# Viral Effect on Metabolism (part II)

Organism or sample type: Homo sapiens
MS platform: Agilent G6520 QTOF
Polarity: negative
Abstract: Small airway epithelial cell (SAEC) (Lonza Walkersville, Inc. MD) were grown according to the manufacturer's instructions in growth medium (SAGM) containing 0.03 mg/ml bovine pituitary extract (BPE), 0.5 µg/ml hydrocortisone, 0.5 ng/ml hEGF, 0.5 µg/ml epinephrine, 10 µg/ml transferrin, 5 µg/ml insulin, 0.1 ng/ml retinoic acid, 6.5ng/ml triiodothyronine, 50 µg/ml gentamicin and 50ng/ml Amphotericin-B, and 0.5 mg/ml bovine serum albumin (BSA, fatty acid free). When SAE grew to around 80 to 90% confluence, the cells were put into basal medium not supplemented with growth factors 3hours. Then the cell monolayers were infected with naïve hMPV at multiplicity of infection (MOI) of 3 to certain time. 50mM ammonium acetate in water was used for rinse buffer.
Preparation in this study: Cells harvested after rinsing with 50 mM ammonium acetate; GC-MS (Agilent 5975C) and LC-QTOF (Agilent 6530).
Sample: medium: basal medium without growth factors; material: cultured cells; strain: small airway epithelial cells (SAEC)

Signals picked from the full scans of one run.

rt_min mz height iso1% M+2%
0.15 210.920 1.1e3 - -
0.26 230.989 2.8e3 - -
0.28 271.017 1.1e3 - -
0.45 205.053 1.8e3 - -
0.45 155.945 1.3e3 - -
0.45 416.267 9.9e2 - -
0.45 882.997 9.7e2 - -
0.45 414.253 9.2e2 - -
0.46 263.100 1.1e3 - -
0.48 265.029 1.3e3 - -
0.48 212.072 1.0e3 - -
0.50 271.012 1.1e3 - -
0.51 287.099 1.1e3 - -
0.51 276.051 1.0e3 - -
0.55 407.277 9.1e2 - -
0.58 347.012 9.3e2 - -
0.60 263.041 2.3e3 - -
0.61 351.094 1.5e3 - -
0.63 248.050 1.5e3 - -
0.63 271.017 1.3e3 - -
0.68 344.989 1.1e3 - -
0.68 165.023 1.1e3 - -
0.68 156.952 1.0e3 - -
0.70 365.262 1.0e3 - -
0.71 383.119 1.0e3 - -
0.73 265.025 1.2e3 - -
0.76 263.099 1.1e3 - -
0.76 188.938 1.0e3 - -
0.78 230.990 2.7e3 - -
0.78 194.937 1.4e3 - -
0.80 194.987 1.2e3 - -
0.80 276.049 1.0e3 - -
0.81 271.010 1.2e3 - -
0.83 208.934 1.7e3 - -
0.83 344.987 1.2e3 - -
0.85 138.020 9.8e2 - -
0.85 339.199 9.4e2 - -
0.88 258.921 1.1e3 - -
0.91 188.942 1.0e3 - -
0.93 312.986 1.0e3 - -
0.98 155.947 9.3e2 - -
1.00 263.039 2.3e3 - -
1.00 186.975 9.9e2 - -
1.01 291.098 1.1e3 - -
1.08 248.051 1.9e3 - -
1.10 194.985 1.1e3 - -
1.10 276.051 9.2e2 - -
1.13 210.927 1.1e3 - -
1.13 334.141 1.1e3 - -
1.15 230.989 2.8e3 - -
1.15 286.044 9.4e2 - -
1.16 287.103 1.2e3 - -
1.18 380.974 1.8e3 - -
1.18 341.028 1.5e3 - -
1.18 286.912 1.2e3 - -
1.18 352.855 1.1e3 - -
1.21 307.015 1.5e3 - -
1.21 265.028 1.1e3 - -
1.21 263.103 9.3e2 - -
1.25 316.062 9.7e2 - -
1.26 119.136 1.5e3 - -
1.28 212.072 1.0e3 - -
1.30 307.014 1.5e3 - -
1.31 208.935 1.8e3 - -
1.31 351.093 1.4e3 - -
1.31 194.937 1.4e3 - -
1.33 365.110 1.4e3 - -
1.33 119.976 9.9e2 - -
1.35 234.048 1.3e3 - -
1.35 257.046 1.1e3 - -
1.36 325.184 1.3e3 - -
1.36 287.100 1.2e3 - -
1.36 210.923 1.2e3 - -
1.36 289.075 9.8e2 - -
1.40 165.022 1.5e3 - -
1.40 344.992 1.1e3 - -
1.41 230.990 2.9e3 - -
1.41 205.054 1.9e3 - -
1.43 327.016 1.5e3 - -
1.45 248.053 1.5e3 - -
1.45 416.264 1.1e3 - -
1.45 383.118 1.0e3 - -
1.46 262.073 1.5e3 - -
1.46 199.168 1.4e3 - -
1.46 276.048 1.2e3 - -
1.46 134.973 9.5e2 - -
1.48 156.951 1.0e3 - -
1.50 263.099 9.1e2 - -
1.53 234.999 1.1e3 - -
1.53 132.998 1.0e3 - -
1.53 316.063 9.6e2 - -
1.56 277.052 9.8e2 - -
1.56 416.268 9.3e2 - -
1.58 327.012 1.2e3 - -
1.58 127.001 1.2e3 - -
1.60 261.056 1.8e3 - -
1.60 194.985 1.2e3 - -
1.60 347.011 1.0e3 - -
1.63 969.002 1.2e3 - -
1.63 271.009 1.2e3 - -
1.66 286.102 2.4e3 - -
1.66 215.035 1.8e3 - -
1.66 210.919 1.1e3 - -
1.68 211.064 1.7e3 - -
1.68 570.467 1.7e3 47 -
1.68 365.268 1.3e3 - -
1.68 271.015 1.1e3 - -
1.68 312.989 9.8e2 - -
1.68 447.271 9.2e2 - -
1.70 598.535 1.1e3 - -
1.70 594.506 9.3e2 - -
1.71 343.170 2.4e3 - -
1.71 373.294 2.1e3 37 -
1.71 599.505 1.5e3 43 -
1.71 399.311 1.1e3 - -
1.71 403.340 1.1e3 - -
1.71 239.235 9.9e2 - -
1.71 544.451 9.7e2 - -
1.71 337.326 9.4e2 - -
1.73 401.324 2.3e3 - -
1.73 375.310 1.7e3 - -
1.73 352.857 1.1e3 - -
1.73 882.998 1.0e3 - -
1.75 842.586 2.3e3 - -
1.75 802.584 1.7e3 - -
1.75 239.060 1.6e3 - -
1.75 313.077 1.6e3 - -
1.76 814.555 1.7e3 55 -
1.76 387.309 1.2e3 - -
1.76 386.818 1.1e3 - -
1.76 826.524 9.7e2 - -
1.78 781.474 2.3e3 - -
1.78 781.562 1.5e3 - -
1.80 616.468 2.9e3 - -
1.80 502.248 2.2e3 - -
1.80 750.544 1.9e3 51 -
1.80 220.065 1.9e3 - -
1.80 635.362 1.8e3 - -
1.80 391.238 1.8e3 - -
1.80 564.340 1.7e3 - -
1.80 773.464 1.7e3 - -
1.80 783.448 1.7e3 - -
1.80 739.488 1.5e3 - -
1.80 257.047 1.5e3 - -
1.80 592.332 1.5e3 - -
1.80 623.371 1.4e3 - -
1.80 633.396 1.3e3 - -
1.80 377.191 1.3e3 - -
1.80 488.261 1.2e3 - -
1.80 610.352 1.2e3 - -
1.80 584.341 1.2e3 - -
1.80 617.462 1.2e3 - -
1.80 513.284 1.1e3 - -
1.80 419.245 1.1e3 - -
1.80 756.549 1.1e3 - -
1.80 748.537 1.1e3 - -
1.80 521.299 1.0e3 - -
1.80 777.431 1.0e3 - -
1.80 530.290 1.0e3 - -
1.80 428.267 9.5e2 - -
1.80 711.431 9.2e2 - -
1.80 603.344 9.2e2 - -
1.80 588.338 9.1e2 - -
1.81 698.547 2.8e3 - -
1.81 609.356 2.3e3 - -
1.81 591.337 2.3e3 - -
1.81 752.540 2.2e3 - -
1.81 759.561 2.2e3 - -
1.81 733.538 1.8e3 - -
1.81 334.145 1.7e3 - -
1.81 263.102 1.7e3 - -
1.81 462.279 1.6e3 - -
1.81 583.351 1.5e3 - -
1.81 556.325 1.4e3 - -
1.81 361.191 1.3e3 - -
1.81 580.353 1.3e3 - -
1.81 672.476 1.2e3 - -
1.81 639.383 1.1e3 - -
1.81 716.536 1.0e3 - -
1.81 751.533 1.0e3 - -
1.81 801.454 9.9e2 - -
1.81 629.365 9.7e2 - -
1.81 495.282 9.5e2 - -
1.83 271.084 2.8e3 20 -
1.83 275.106 2.5e3 - -
1.83 463.281 2.2e3 - -
1.83 318.148 1.6e3 - -
1.83 667.420 1.5e3 54 -
1.83 351.097 1.5e3 - -
1.83 430.249 1.5e3 - -
1.83 625.393 1.4e3 - -
1.83 476.314 1.4e3 - -
1.83 450.326 1.3e3 - -
1.83 617.358 1.2e3 - -
1.83 730.528 1.1e3 - -
1.83 248.052 1.1e3 - -
1.83 803.588 1.1e3 - -
1.83 740.508 1.0e3 - -
1.83 542.335 9.8e2 - -
1.83 906.583 9.6e2 - -
1.85 230.990 2.8e3 - -
1.85 894.940 2.5e3 - -
1.85 291.101 2.3e3 - -
1.85 744.953 2.3e3 - -
1.85 694.954 2.1e3 - -
1.85 180.991 1.9e3 - -
1.85 517.280 1.6e3 - -
1.85 470.251 1.6e3 - -
1.85 488.271 1.5e3 - -
1.85 404.233 1.5e3 - -
1.85 271.008 1.4e3 - -
1.85 565.329 1.3e3 - -
1.85 460.288 1.2e3 - -
1.85 500.256 1.2e3 - -
1.85 714.513 1.1e3 - -
1.85 516.285 1.1e3 - -
1.85 580.962 1.1e3 - -
1.85 624.392 1.1e3 - -
1.85 775.436 1.0e3 - -
1.85 689.371 9.7e2 - -
1.85 492.295 9.6e2 - -
1.85 392.236 9.3e2 - -
1.86 644.958 2.4e3 - -
1.86 487.282 2.1e3 - -
1.86 435.278 1.9e3 - -
1.86 594.963 1.8e3 - -
1.86 699.514 1.5e3 - -
1.86 544.970 1.5e3 - -
1.86 132.996 1.4e3 - -
1.86 832.600 1.2e3 - -
1.86 535.492 1.2e3 - -
1.86 700.532 1.1e3 - -
1.86 538.332 1.1e3 - -
1.86 647.367 1.1e3 - -
1.86 248.056 1.1e3 - -
1.86 742.536 1.1e3 - -
1.86 636.366 9.7e2 - -
1.88 575.489 2.8e3 - -
1.88 463.288 2.0e3 - -
1.88 544.447 2.0e3 48 -
1.88 430.973 1.7e3 - -
1.88 531.290 1.2e3 - -
1.88 546.459 1.2e3 - -
1.88 444.250 1.1e3 - -
1.88 664.351 1.1e3 - -
1.88 339.030 1.1e3 - -
1.88 486.256 9.8e2 - -
1.88 518.296 9.6e2 - -
1.90 570.465 2.5e3 51 -
1.90 489.291 2.4e3 - -
1.90 599.378 1.7e3 41 -
1.90 408.280 1.7e3 - -
1.90 738.512 1.6e3 - -
1.90 339.033 1.5e3 - -
1.90 388.132 1.4e3 - -
1.90 661.371 1.3e3 57 -
1.90 693.437 1.3e3 - -
1.90 680.573 1.1e3 - -
1.90 601.514 9.0e2 - -
1.91 459.310 2.9e3 - -
1.91 445.193 2.4e3 - -
1.91 473.278 2.4e3 - -
1.91 418.250 2.1e3 - -
1.91 599.504 1.9e3 - -
1.91 417.267 1.7e3 - -
1.91 529.289 1.4e3 - -
1.91 420.257 1.4e3 - -
1.91 515.288 1.3e3 - -
1.91 548.294 1.0e3 - -
1.91 469.264 1.0e3 - -
1.93 682.587 2.0e3 58 -
1.93 576.491 1.7e3 38 -
1.93 476.323 1.7e3 - -
1.93 391.243 1.5e3 - -
1.93 470.256 1.5e3 - -
1.93 503.284 1.5e3 - -
1.93 304.171 1.4e3 - -
1.93 494.296 1.2e3 - -
1.93 545.297 1.1e3 - -
1.93 537.335 9.3e2 - -
1.95 204.913 2.0e3 - -
1.95 365.237 1.4e3 - -
1.96 261.127 1.2e3 - -
1.96 347.212 1.1e3 - -
1.96 210.916 9.3e2 - -
1.98 390.252 2.5e3 - -
1.98 188.939 2.1e3 - -
1.98 647.615 1.4e3 - -
1.98 583.344 1.0e3 - -
2.00 165.028 1.3e3 - -
2.00 116.997 9.2e2 - -
2.01 684.596 1.4e3 - -
2.01 420.250 1.1e3 - -
2.01 445.287 1.0e3 - -
2.03 693.445 1.1e3 - -
2.05 449.342 2.8e3 - -
2.06 698.538 1.1e3 - -
2.06 616.463 1.1e3 - -
2.08 646.612 2.4e3 - -
2.08 508.473 2.2e3 - -
2.08 373.292 1.4e3 - -
2.08 417.262 1.1e3 - -
2.08 730.533 1.1e3 - -
2.08 239.060 1.0e3 - -
2.08 510.486 1.0e3 - -
2.08 354.851 9.6e2 - -
2.10 343.320 2.0e3 - -
2.10 215.035 1.2e3 - -
2.11 473.222 1.9e3 - -
2.11 253.076 1.4e3 - -
2.11 386.818 1.3e3 - -
2.11 644.596 1.1e3 44 -
2.11 165.036 1.1e3 - -
2.11 329.158 9.2e2 - -
2.13 539.522 1.9e3 - -
2.13 598.536 1.8e3 - -
2.15 239.238 1.7e3 - -
2.15 418.248 1.0e3 - -
2.16 343.170 2.9e3 - -
2.16 166.050 2.1e3 - -
2.16 388.814 1.5e3 - -
2.16 183.005 9.3e2 - -
2.18 148.040 2.0e3 - -
2.18 223.076 1.5e3 - -
2.18 354.854 1.2e3 - -
2.18 223.027 1.1e3 - -
2.20 365.260 1.4e3 - -
2.20 446.193 1.4e3 - -
2.20 352.856 1.3e3 - -
2.20 233.188 1.0e3 - -
2.23 337.234 1.9e3 - -
2.23 185.154 1.0e3 - -
2.23 347.011 9.5e2 - -
2.25 212.074 1.6e3 - -
2.25 158.125 1.0e3 - -
2.28 699.519 2.2e3 - -
2.28 877.608 1.4e3 - -
2.28 116.999 1.4e3 - -
2.28 165.031 1.1e3 - -
2.28 210.913 9.7e2 - -
2.28 176.930 9.5e2 - -
2.28 855.554 9.5e2 - -
2.28 419.243 9.3e2 - -
2.28 312.986 9.1e2 - -
2.30 174.956 2.5e3 - -
2.30 155.947 2.3e3 - -
2.30 156.947 2.2e3 - -
2.30 351.093 1.9e3 - -
2.30 168.967 1.9e3 - -
2.30 194.940 1.6e3 - -
2.30 365.266 1.6e3 - -
2.30 797.543 1.6e3 - -
2.30 183.007 1.4e3 - -
2.30 906.590 1.3e3 55 50
2.30 934.614 1.2e3 - -
2.30 730.536 1.2e3 - -
2.30 932.605 1.1e3 - -
2.30 231.004 9.9e2 - -
2.31 202.055 2.0e3 - -
2.31 365.109 1.9e3 - -
2.31 271.031 1.4e3 - -
2.31 196.995 1.3e3 - -
2.31 367.358 1.0e3 - -
2.31 207.200 9.6e2 - -
2.31 213.184 9.4e2 - -
2.33 232.923 1.7e3 - -
2.33 261.057 1.6e3 - -
2.33 112.986 1.4e3 - -
2.33 297.153 1.2e3 - -
2.33 279.231 1.2e3 - -
2.33 1010.024 1.0e3 - -
2.33 293.178 9.9e2 - -
2.33 1008.031 9.7e2 - -
2.35 882.996 2.9e3 - -
2.35 867.001 2.5e3 28 -
2.35 265.147 2.3e3 - -
2.35 269.247 2.1e3 - -
2.35 123.011 1.6e3 - -
2.35 648.627 1.3e3 - -
2.35 783.005 1.2e3 - -
2.36 325.184 2.8e3 27 -
2.36 715.973 2.7e3 - -
2.36 1015.985 2.6e3 43 -
2.36 137.028 2.5e3 - -
2.36 339.200 1.8e3 - -
2.36 605.997 1.5e3 - -
2.36 852.551 1.4e3 - -
2.36 337.327 1.2e3 - -
2.36 693.972 1.2e3 - -
2.36 1031.982 1.2e3 60 -
2.36 840.008 1.2e3 - -
2.36 691.975 1.2e3 - -
2.36 812.545 1.2e3 - -
2.36 138.020 9.8e2 - -
2.36 242.175 9.5e2 - -
2.38 866.006 2.2e3 - -
2.38 854.560 2.2e3 - -
2.38 814.558 2.2e3 54 -
2.38 645.454 2.1e3 - -
2.38 784.579 2.1e3 - -
